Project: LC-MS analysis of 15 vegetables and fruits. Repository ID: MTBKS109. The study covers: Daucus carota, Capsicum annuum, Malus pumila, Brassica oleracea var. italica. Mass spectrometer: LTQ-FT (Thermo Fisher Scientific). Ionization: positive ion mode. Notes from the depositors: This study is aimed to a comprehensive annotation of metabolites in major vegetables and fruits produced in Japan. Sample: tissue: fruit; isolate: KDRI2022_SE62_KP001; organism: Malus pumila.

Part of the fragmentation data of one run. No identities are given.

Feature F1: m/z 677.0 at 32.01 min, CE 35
[385.5, 38%] [412.7, 29%] [433.2, 30%] [498.3, 23%] [507.4, 25%] [544.6, 24%] [547.2, 100%] [548.3, 25%] [568.6, 53%] [581.2, 29%] [586.5, 49%] [601.1, 23%] [610.0, 93%] [638.8, 40%] [640.7, 29%] [645.4, 49%] [658.3, 39%] [666.8, 21%]

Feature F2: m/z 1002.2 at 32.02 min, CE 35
[540.3, 6%] [566.2, 15%] [567.2, 8%] [641.3, 11%] [695.3, 11%] [696.2, 7%] [770.2, 16%] [771.2, 13%] [798.1, 19%] [799.2, 15%] [855.2, 8%] [856.3, 7%] [873.2, 100%] [874.3, 75%] [927.4, 28%] [928.3, 16%] [984.3, 10%] [985.2, 13%]

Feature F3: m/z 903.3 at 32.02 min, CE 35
[432.8, 13%] [569.5, 43%] [595.5, 49%] [622.5, 31%] [670.4, 20%] [688.1, 40%] [706.9, 33%] [716.8, 10%] [740.2, 100%] [750.1, 8%] [765.1, 93%] [784.3, 95%] [838.5, 27%] [863.1, 91%] [883.8, 17%] [884.5, 70%] [885.4, 23%] [901.7, 30%]

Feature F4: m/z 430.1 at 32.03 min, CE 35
[165.0, 4%] [178.9, 13%] [193.0, 6%] [194.9, 71%] [196.0, 100%] [203.3, 3%] [219.1, 5%] [221.0, 51%] [223.1, 6%] [237.9, 22%] [239.0, 18%] [256.0, 3%] [359.2, 4%] [369.3, 4%] [385.3, 3%] [395.1, 18%] [412.1, 49%] [413.1, 9%]

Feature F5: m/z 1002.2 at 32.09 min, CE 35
[566.2, 12%] [641.2, 14%] [642.2, 6%] [695.2, 7%] [744.3, 6%] [770.2, 18%] [771.3, 12%] [780.3, 7%] [798.1, 20%] [799.2, 16%] [855.3, 7%] [873.2, 100%] [874.3, 66%] [910.3, 6%] [927.2, 28%] [928.3, 17%] [984.2, 13%] [985.3, 14%]

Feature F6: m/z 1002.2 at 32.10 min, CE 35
[540.1, 10%] [568.3, 8%] [641.1, 9%] [643.1, 11%] [697.3, 9%] [771.3, 9%] [772.3, 22%] [799.2, 11%] [800.2, 16%] [857.2, 9%] [873.5, 9%] [874.4, 63%] [875.3, 100%] [911.1, 10%] [928.5, 15%] [929.3, 22%] [985.2, 9%] [986.3, 19%]

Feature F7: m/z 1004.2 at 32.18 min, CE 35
[540.1, 17%] [568.1, 12%] [642.0, 6%] [643.1, 12%] [679.2, 8%] [697.2, 17%] [771.2, 7%] [772.3, 31%] [799.2, 7%] [800.2, 20%] [857.2, 8%] [873.5, 16%] [874.3, 49%] [875.3, 100%] [911.2, 9%] [928.6, 16%] [929.2, 16%] [986.2, 24%]

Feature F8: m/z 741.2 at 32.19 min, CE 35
[247.1, 77%] [283.1, 33%] [287.1, 22%] [289.1, 35%] [291.1, 38%] [301.1, 51%] [313.0, 22%] [367.2, 21%] [409.1, 95%] [427.1, 90%] [451.1, 32%] [453.2, 25%] [571.3, 28%] [579.1, 100%] [589.3, 32%] [704.8, 19%] [723.1, 56%] [731.6, 23%]

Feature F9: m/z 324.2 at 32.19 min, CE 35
[212.1, 3%] [268.1, 100%] [306.1, 1%]

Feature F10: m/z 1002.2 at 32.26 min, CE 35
[540.2, 16%] [568.2, 15%] [643.3, 12%] [679.2, 7%] [697.1, 21%] [770.3, 6%] [771.2, 6%] [772.2, 30%] [799.3, 10%] [800.3, 16%] [857.2, 9%] [873.2, 6%] [874.2, 33%] [875.2, 100%] [911.3, 6%] [929.2, 21%] [985.4, 5%] [986.2, 17%]

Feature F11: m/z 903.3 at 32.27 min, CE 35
[362.5, 41%] [615.2, 9%] [717.3, 31%] [737.0, 52%] [740.2, 80%] [773.2, 98%] [774.4, 20%] [784.4, 100%] [798.2, 13%] [809.2, 24%] [849.6, 31%] [867.0, 31%] [884.4, 12%] [885.3, 44%]

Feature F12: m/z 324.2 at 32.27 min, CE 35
[212.1, 4%] [268.1, 100%]

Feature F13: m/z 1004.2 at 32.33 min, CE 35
[465.1, 8%] [540.2, 30%] [550.2, 6%] [568.2, 16%] [643.2, 8%] [679.2, 10%] [697.3, 27%] [772.3, 32%] [782.2, 8%] [800.2, 17%] [857.3, 10%] [873.3, 7%] [874.2, 30%] [875.2, 100%] [911.3, 12%] [928.2, 7%] [929.3, 24%] [986.2, 26%]

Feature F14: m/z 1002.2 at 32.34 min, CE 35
[566.1, 14%] [572.2, 2%] [641.2, 12%] [695.2, 9%] [712.3, 2%] [744.2, 6%] [752.2, 2%] [770.3, 13%] [780.2, 5%] [786.3, 3%] [798.1, 23%] [855.2, 7%] [872.6, 5%] [873.3, 100%] [881.4, 2%] [909.3, 6%] [927.2, 28%] [984.3, 14%]

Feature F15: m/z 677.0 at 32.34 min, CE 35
[259.0, 26%] [295.1, 30%] [298.1, 23%] [386.3, 48%] [414.0, 30%] [430.2, 20%] [467.0, 100%] [475.8, 31%] [496.0, 22%] [496.9, 41%] [514.9, 32%] [524.4, 23%] [601.3, 81%] [614.9, 34%] [637.5, 31%] [654.3, 52%] [658.4, 97%] [659.3, 42%]

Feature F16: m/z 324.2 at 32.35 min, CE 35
[212.1, 3%] [268.1, 100%]

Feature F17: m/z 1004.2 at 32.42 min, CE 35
[411.1, 7%] [465.1, 8%] [540.3, 30%] [568.3, 17%] [643.2, 10%] [679.3, 12%] [696.6, 7%] [697.3, 25%] [772.1, 35%] [782.3, 7%] [800.3, 15%] [857.3, 10%] [874.5, 35%] [875.3, 100%] [911.3, 7%] [929.2, 26%] [985.3, 7%] [986.4, 24%]

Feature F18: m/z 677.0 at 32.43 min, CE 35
[286.1, 41%] [295.2, 37%] [405.4, 36%] [435.3, 36%] [453.0, 34%] [460.1, 86%] [515.5, 29%] [521.1, 31%] [530.1, 41%] [547.1, 71%] [549.4, 29%] [586.6, 44%] [617.9, 66%] [630.9, 37%] [633.4, 60%] [652.5, 62%] [658.4, 100%] [667.8, 49%]

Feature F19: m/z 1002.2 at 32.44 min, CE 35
[566.2, 13%] [572.0, 3%] [641.2, 11%] [643.2, 3%] [669.2, 3%] [695.2, 10%] [711.3, 4%] [744.0, 11%] [770.3, 16%] [779.8, 3%] [798.2, 26%] [855.4, 5%] [864.3, 3%] [873.2, 100%] [909.2, 11%] [927.3, 28%] [966.2, 4%] [984.3, 16%]

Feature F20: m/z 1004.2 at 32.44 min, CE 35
[540.1, 38%] [541.2, 21%] [568.3, 21%] [643.2, 14%] [679.3, 10%] [697.2, 28%] [698.2, 20%] [772.2, 41%] [773.3, 23%] [800.2, 17%] [801.3, 26%] [875.1, 100%] [876.2, 97%] [912.2, 9%] [929.2, 13%] [930.2, 25%] [986.3, 22%] [987.3, 45%]

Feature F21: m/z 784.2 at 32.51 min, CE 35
[231.1, 1%] [526.0, 3%] [552.2, 2%] [562.2, 1%] [566.3, 1%] [568.1, 3%] [580.1, 33%] [586.2, 3%] [623.2, 1%] [637.3, 2%] [641.3, 14%] [655.2, 100%] [709.2, 14%] [766.4, 7%]

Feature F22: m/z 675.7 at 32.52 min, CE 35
[297.2, 30%] [328.1, 23%] [359.3, 22%] [373.9, 24%] [384.1, 34%] [467.1, 30%] [475.4, 23%] [487.4, 26%] [493.0, 28%] [513.0, 21%] [528.8, 48%] [531.1, 100%] [539.1, 30%] [563.3, 22%] [617.3, 45%] [618.1, 33%] [619.3, 24%] [640.5, 40%]

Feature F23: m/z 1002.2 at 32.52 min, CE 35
[409.2, 2%] [540.2, 2%] [566.2, 10%] [641.2, 9%] [695.2, 7%] [744.4, 5%] [752.3, 2%] [770.1, 15%] [780.1, 3%] [786.3, 4%] [798.3, 14%] [855.5, 4%] [873.2, 100%] [909.2, 5%] [926.4, 2%] [927.3, 20%] [983.7, 3%] [984.3, 11%]

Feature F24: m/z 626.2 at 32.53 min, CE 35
[229.1, 2%] [233.1, 2%] [247.2, 3%] [251.0, 2%] [265.2, 1%] [333.2, 2%] [336.0, 10%] [350.1, 35%] [394.2, 8%] [447.1, 2%] [461.2, 4%] [465.1, 5%] [472.2, 2%] [479.2, 20%] [497.1, 100%] [561.2, 2%] [590.5, 3%] [608.2, 15%]

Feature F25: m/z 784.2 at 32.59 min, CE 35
[443.1, 1%] [451.3, 1%] [526.2, 2%] [552.2, 1%] [562.2, 1%] [566.1, 3%] [568.2, 4%] [580.2, 35%] [586.2, 4%] [637.2, 2%] [641.2, 14%] [655.2, 100%] [677.3, 1%] [691.1, 2%] [695.2, 1%] [709.3, 16%] [752.1, 1%] [766.3, 10%]

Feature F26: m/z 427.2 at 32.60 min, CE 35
[129.0, 6%] [147.0, 5%] [164.9, 14%] [242.7, 5%] [254.9, 4%] [265.0, 77%] [269.0, 4%] [273.0, 8%] [280.9, 10%] [284.9, 4%] [306.2, 4%] [309.0, 100%] [312.2, 52%] [315.4, 7%] [336.8, 9%] [367.0, 6%] [368.2, 4%] [409.1, 33%]

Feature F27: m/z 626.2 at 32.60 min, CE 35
[229.6, 1%] [233.0, 2%] [247.1, 3%] [251.0, 2%] [264.9, 1%] [318.1, 2%] [333.1, 1%] [336.1, 14%] [350.2, 29%] [393.4, 2%] [394.2, 13%] [395.2, 2%] [402.1, 2%] [465.1, 6%] [479.2, 20%] [497.1, 100%] [607.3, 2%] [608.3, 7%]

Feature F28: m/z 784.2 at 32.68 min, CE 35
[443.1, 1%] [526.2, 2%] [552.1, 2%] [554.3, 1%] [562.2, 1%] [566.1, 6%] [568.2, 5%] [580.2, 32%] [586.2, 3%] [637.3, 2%] [641.2, 12%] [655.3, 100%] [691.2, 2%] [695.3, 3%] [709.2, 13%] [766.3, 8%]

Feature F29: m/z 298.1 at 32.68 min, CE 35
[96.9, 1%] [135.9, 100%] [145.0, 2%] [163.0, 6%] [253.1, 1%] [288.9, 1%]

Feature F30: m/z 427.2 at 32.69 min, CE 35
[128.9, 12%] [144.9, 4%] [146.8, 3%] [165.0, 5%] [254.9, 8%] [265.0, 81%] [271.2, 3%] [272.3, 3%] [273.0, 10%] [280.7, 29%] [308.9, 100%] [309.7, 4%] [312.2, 28%] [365.4, 3%] [380.9, 5%] [397.2, 4%] [409.2, 11%] [417.1, 3%]
